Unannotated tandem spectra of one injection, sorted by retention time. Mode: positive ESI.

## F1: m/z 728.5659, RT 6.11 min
strong (>30%): 728.5566
medium (5-30%): 184.0721 587.5017 680.4951 717.5950
weak (<5%): 534.5092 534.5278 556.5029 699.0914

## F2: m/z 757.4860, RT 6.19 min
strong (>30%): 184.0732
medium (5-30%): 496.3473 502.3326

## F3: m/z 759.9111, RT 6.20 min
strong (>30%): 184.0736
medium (5-30%): 125.0001 185.0763 757.1507

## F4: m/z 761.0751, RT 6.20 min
strong (>30%): 184.0737 185.0767
medium (5-30%): 186.0775
weak (<5%): 124.9988

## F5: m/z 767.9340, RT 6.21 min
strong (>30%): 184.0733 758.5714 759.5739 760.5778
weak (<5%): 185.0743 758.6326

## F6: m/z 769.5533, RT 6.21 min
strong (>30%): 758.5665
medium (5-30%): 184.0728 597.4846 721.4772 759.5714
weak (<5%): 502.3287 575.5041 722.4779

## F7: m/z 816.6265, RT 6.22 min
strong (>30%): 758.5692
medium (5-30%): 184.0727 631.5556

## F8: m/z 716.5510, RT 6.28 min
strong (>30%): 575.5049 716.5500
medium (5-30%): 184.0734 601.5220

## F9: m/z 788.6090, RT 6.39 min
strong (>30%): 184.0735 603.5347
medium (5-30%): 185.0760 186.0789 647.4986 729.4827
weak (<5%): 745.4764 786.0920

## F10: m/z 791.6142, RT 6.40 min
strong (>30%): 606.5539 650.5225
medium (5-30%): 184.0726 605.5488
weak (<5%): 185.0760

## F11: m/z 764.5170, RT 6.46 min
strong (>30%): 579.5345 705.4830
medium (5-30%): 559.5116 581.4915
weak (<5%): 146.9815

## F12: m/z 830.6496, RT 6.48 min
strong (>30%): 743.5776
medium (5-30%): 184.0730 742.5775 772.5866

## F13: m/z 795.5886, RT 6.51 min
strong (>30%): 579.5343 795.5870
medium (5-30%): 778.5583
weak (<5%): 184.0721

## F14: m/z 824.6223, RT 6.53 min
strong (>30%): 766.5719
medium (5-30%): 184.0726 764.5451
weak (<5%): 639.5798 641.4440

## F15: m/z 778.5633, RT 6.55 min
strong (>30%): 579.5372 637.5206 742.5751 764.5562
medium (5-30%): 184.0735 593.5448 705.4694 705.4966 765.5543
weak (<5%): 538.3277 579.5805 589.5254 742.5299 743.5521 743.5774 755.5151 761.5825 768.5844

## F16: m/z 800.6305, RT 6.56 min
strong (>30%): 742.5749
medium (5-30%): 184.0733 800.6246

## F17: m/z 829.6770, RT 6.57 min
strong (>30%): 742.5722
medium (5-30%): 184.0728 601.5165 829.6671

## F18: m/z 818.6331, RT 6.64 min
strong (>30%): 184.0732 760.5843

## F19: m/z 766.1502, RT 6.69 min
strong (>30%): 184.0719 625.5192
medium (5-30%): 341.2990 343.1942 577.5162 579.5402 581.5403 583.5204 707.4993 764.1323
weak (<5%): 339.2908 580.5455 707.4734

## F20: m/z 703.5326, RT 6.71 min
strong (>30%): 703.5339
medium (5-30%): 337.2729 338.2761 339.2798 340.2822 365.2660 366.2667 562.5175
weak (<5%): 266.2839 267.2840 280.2706 364.2614 367.2700 461.2863 462.2922 463.2925 560.5118 561.5135 685.5321

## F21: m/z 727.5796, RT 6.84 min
strong (>30%): 337.2738 338.2781 390.2778 391.2801 586.5265
medium (5-30%): 363.2891 364.2609 364.2912 365.2649 461.2848 585.5280 709.5430
weak (<5%): 292.2995 460.2788

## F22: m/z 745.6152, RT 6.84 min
strong (>30%): 604.5356
medium (5-30%): 184.0724 603.5407

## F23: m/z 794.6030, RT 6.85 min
strong (>30%): 653.5438 794.5968
medium (5-30%): 184.0726
weak (<5%): 651.5345 652.5384

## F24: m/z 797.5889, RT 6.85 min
strong (>30%): 184.0722 786.5959
medium (5-30%): 185.0771 608.5703 625.5229 653.5433 656.5667 749.4946 749.5315 780.5687 787.5967
weak (<5%): 502.3237 614.5171 738.5208 795.0800

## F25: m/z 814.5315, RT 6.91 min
strong (>30%): 184.0725 814.5366
medium (5-30%): 185.0764 629.5489 673.5239 727.5410 756.5954 771.4822
weak (<5%): 186.0762 337.2713 338.2857 586.5140 628.5300 651.5264 673.5055 715.5547 726.5479 754.5027 755.4849 769.5450 811.9916

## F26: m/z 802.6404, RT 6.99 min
strong (>30%): 744.5862
medium (5-30%): 184.0728 390.2766 413.3036 603.5346 661.5522

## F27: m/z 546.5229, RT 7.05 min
strong (>30%): 262.2565 264.2688 546.5286
medium (5-30%): 511.4479 529.3848
weak (<5%): 234.1702 250.2538 280.2563

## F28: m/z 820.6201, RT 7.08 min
strong (>30%): 762.5999 820.6279
medium (5-30%): 184.0730

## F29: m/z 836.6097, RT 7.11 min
strong (>30%): 836.6158
medium (5-30%): 184.0724 651.5402 762.5925 763.6136 776.6089
weak (<5%): 147.1351 495.3224 510.3588 535.3480 651.5158 716.4609 760.1833 763.5707 778.5695 780.5674 784.5474

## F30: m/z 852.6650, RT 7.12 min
strong (>30%): 794.6059
medium (5-30%): 184.0724 764.6065 765.5990 765.6537 792.5201 792.5751
weak (<5%): 390.2983 784.5691 793.5809

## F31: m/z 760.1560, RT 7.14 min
strong (>30%): 184.0733
medium (5-30%): 185.0776
weak (<5%): 525.2885 603.5445 605.5403 758.1770

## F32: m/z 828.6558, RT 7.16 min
strong (>30%): 770.6063
medium (5-30%): 184.0731
weak (<5%): 468.3298 768.5056 768.5950 769.5256

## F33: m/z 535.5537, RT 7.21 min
strong (>30%): 264.2686 265.2724
medium (5-30%): 252.2675 253.2738 282.2775 283.2802 505.5214 517.5201
weak (<5%): 270.2778 517.5540

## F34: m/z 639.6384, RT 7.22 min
strong (>30%): 88.1123 534.5241 552.5424
medium (5-30%): 264.2693 516.5145 534.5530

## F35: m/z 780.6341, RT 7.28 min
strong (>30%): 387.2902 388.2911 389.2955 392.2918 393.2938 639.5628
medium (5-30%): 394.2942 483.3715 507.3694 512.3151 638.5674 745.5961 762.5764
weak (<5%): 294.3153 295.3183 390.3082 391.3164 510.3036 511.3033 575.4920 637.5560 638.5417

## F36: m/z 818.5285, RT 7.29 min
strong (>30%): 758.5033 759.5250
medium (5-30%): 445.2046 633.5787 677.5438 715.4573 760.5918 775.5147
weak (<5%): 146.9812 164.0071 184.0715 635.5461 775.5409 815.9489

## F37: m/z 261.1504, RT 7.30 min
strong (>30%): 98.9748 140.0047
medium (5-30%): 54.9875 99.9779 141.0024 159.0007 159.0298 160.0013 160.0329 200.0555 201.0207 201.0269 201.0604 201.0872 220.0995 261.1527
weak (<5%): 131.0860 141.0134 141.0428 160.0443 201.1219

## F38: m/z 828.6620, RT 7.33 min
strong (>30%): 729.5654 768.5146 770.6044
medium (5-30%): 184.0722 337.2812 588.5402 605.5421 687.5471 765.5195 766.4921 767.5294
weak (<5%): 385.2782 392.2856 605.5198 629.5426 725.4782 725.5052 767.4962 785.5381 790.4913 792.5592

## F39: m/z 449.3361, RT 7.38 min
strong (>30%): 59.0630 449.3406
weak (<5%): 162.9463 350.3312

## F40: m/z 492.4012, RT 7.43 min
strong (>30%): 102.1288 492.4041
medium (5-30%): 363.1728 419.2304 475.2949
weak (<5%): 100.1133 149.0244 251.0450

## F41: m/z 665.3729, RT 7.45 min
strong (>30%): 264.2673 548.5406 566.5500
medium (5-30%): 530.5341 567.2610 623.3292 665.3793
weak (<5%): 282.2796 511.2043 605.3051

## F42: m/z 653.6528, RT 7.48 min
strong (>30%): 88.1131 653.6575
medium (5-30%): 548.5383
weak (<5%): 264.2706 530.5201 566.5449 566.5666

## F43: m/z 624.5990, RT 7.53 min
strong (>30%): 326.2809 589.5037 607.5297 607.5934
medium (5-30%): 59.0632 263.2427 327.2566 338.2800 339.2815 353.2612 379.2846 407.3244 463.3789 463.4000 519.4218 537.3104 589.5410 607.4720

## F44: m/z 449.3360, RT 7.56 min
strong (>30%): 59.0624 449.3381
medium (5-30%): 350.3459 419.3124
weak (<5%): 344.9301

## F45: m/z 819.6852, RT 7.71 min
strong (>30%): 819.6840
medium (5-30%): 184.0741 429.2378 636.6190 760.6192
weak (<5%): 59.0621 219.1728 366.2866 548.4176 548.4406 579.5219 589.4413 634.5668 634.5900 661.4474 661.4783 715.4387 732.5797 750.5709 760.5936 790.5958 802.6063

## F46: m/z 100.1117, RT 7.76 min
strong (>30%): 55.0573 83.0873 100.1140
medium (5-30%): 53.0422

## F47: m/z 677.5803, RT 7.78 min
strong (>30%): 59.0635 579.5416 617.1733 617.1953
medium (5-30%): 401.2522 579.4992 616.1801

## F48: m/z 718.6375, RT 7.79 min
strong (>30%): 100.1133 577.5361 603.5378
medium (5-30%): 184.0705 313.2812 341.3040 603.5757
weak (<5%): 83.0890 184.0853 658.4871

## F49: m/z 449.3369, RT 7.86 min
strong (>30%): 59.0629 449.3413
weak (<5%): 350.3470

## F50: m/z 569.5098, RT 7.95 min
strong (>30%): 313.2729 551.5042 569.5035
medium (5-30%): 285.2392 286.2508 311.2536 312.2630 383.3266 541.4556 551.5342
weak (<5%): 57.0711

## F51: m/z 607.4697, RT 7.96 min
strong (>30%): 607.4717
weak (<5%): 217.1064 336.2908 339.2992 589.5125

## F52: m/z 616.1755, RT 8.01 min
strong (>30%): 616.1769
medium (5-30%): 557.1646
weak (<5%): 498.1528 614.2109

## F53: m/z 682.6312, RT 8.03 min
strong (>30%): 682.6236
medium (5-30%): 88.1109 440.2138 553.3477 600.4803 609.4316 664.6387 665.4647
weak (<5%): 600.5074 664.5986 665.4351 665.4521

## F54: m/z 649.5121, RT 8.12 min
strong (>30%): 649.5134
medium (5-30%): 562.4009 631.6172
weak (<5%): 59.0628 88.1139 255.2838 262.2520 263.2545 264.2565 265.2666 267.3100 517.4700 547.4464 562.4290 613.5844 613.6036

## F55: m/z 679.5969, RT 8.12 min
strong (>30%): 679.5918
medium (5-30%): 59.0634 581.5508
weak (<5%): 88.1121 88.1167 88.1257 380.2848 490.3811 577.4897 602.6121 677.4042

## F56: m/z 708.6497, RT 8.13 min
strong (>30%): 88.1136 708.6579
medium (5-30%): 593.5446 603.6066 607.3821 663.4396
weak (<5%): 89.1146 277.2391 473.3996 495.2800 602.5983

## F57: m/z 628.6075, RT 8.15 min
strong (>30%): 628.6033
medium (5-30%): 262.2534 264.2696 610.5833
weak (<5%): 225.1224 250.2469 252.2571 280.2627 282.2747 282.2845 288.2471 327.2852 341.2918 341.2996 341.3183 593.5565 593.5803 598.5994 610.6135 611.5875

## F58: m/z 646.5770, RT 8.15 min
strong (>30%): 628.6030
medium (5-30%): 262.2533 264.2694 610.5903 629.5504

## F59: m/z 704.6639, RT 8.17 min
strong (>30%): 704.6744
medium (5-30%): 59.0622
weak (<5%): 59.0694 589.5364 644.5120

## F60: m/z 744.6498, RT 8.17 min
strong (>30%): 184.0728 603.5290 603.5657 629.5579 744.6578
medium (5-30%): 100.1111 185.0772 484.3858 643.5431 691.5083

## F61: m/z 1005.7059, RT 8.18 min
strong (>30%): 255.1367 311.1989 820.4733 837.6863 838.6711 876.5292 876.5665 932.5830 932.6747
medium (5-30%): 203.1418 219.1766 282.2840 391.3321 764.4165

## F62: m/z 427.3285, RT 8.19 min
strong (>30%): 427.3264
medium (5-30%): 118.9187 162.9457 185.1166 264.2685 323.0047 418.3170
weak (<5%): 79.0562 88.1139 101.0625 102.0618 118.9291 136.9314 139.1044 139.1161 184.0659 222.0187 264.2837 323.0352 367.0308 392.2341 418.3753

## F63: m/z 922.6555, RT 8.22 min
strong (>30%): 467.3702 493.3851 523.4014 549.4064 577.5178 605.4786 631.4968 837.6780 887.7328
medium (5-30%): 293.2079 505.3880 531.4095 623.4839 649.5102 654.6167 749.6179 778.5936 787.6422 869.6888 869.7192 869.7579 905.7365

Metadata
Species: Homo sapiens
Material: plasma
Data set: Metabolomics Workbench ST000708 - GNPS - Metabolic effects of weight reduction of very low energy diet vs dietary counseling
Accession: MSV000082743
